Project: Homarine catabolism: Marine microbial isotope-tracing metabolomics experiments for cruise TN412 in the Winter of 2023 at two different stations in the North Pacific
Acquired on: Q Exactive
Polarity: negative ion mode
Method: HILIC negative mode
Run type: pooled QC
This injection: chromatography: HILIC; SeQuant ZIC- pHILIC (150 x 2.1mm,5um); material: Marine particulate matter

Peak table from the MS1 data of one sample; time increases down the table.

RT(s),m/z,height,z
718,200.094,4.3e4,-
719,61.036,7.3e4,-
720,255.233,1.4e5,-
721,61.004,5.4e4,-
723,162.078,4.7e4,-
724,145.061,1.5e5,-
724,289.042,6.6e4,-
724,276.103,4.5e4,-
728,61.027,6.2e4,-
729,61.001,3.0e5,-
730,90.970,3.6e5,-
730,121.028,2.5e5,-
730,61.004,6.4e4,-
730,230.955,5.0e4,-
730,242.933,5.1e4,-
733,107.036,4.1e5,-
733,341.109,2.4e5,1
735,221.439,4.7e4,-
735,87.019,4.3e4,-
736,166.022,7.2e4,-
738,121.029,3.7e5,-
738,134.981,2.8e5,-
738,191.975,1.8e5,-
738,214.081,1.2e5,-
739,61.027,4.4e4,-
740,76.990,5.2e5,-
741,100.985,6.3e4,-
741,220.944,6.0e4,-
742,90.970,3.5e5,-
743,61.017,1.9e5,-
747,76.969,2.8e5,-
748,312.897,5.6e4,2
748,220.938,5.5e4,-
750,61.017,1.9e5,-
751,104.034,6.0e4,-
754,61.027,5.8e4,-
754,123.901,4.8e4,-
754,187.958,4.3e4,-
755,61.002,1.7e5,-
755,74.024,1.1e5,-
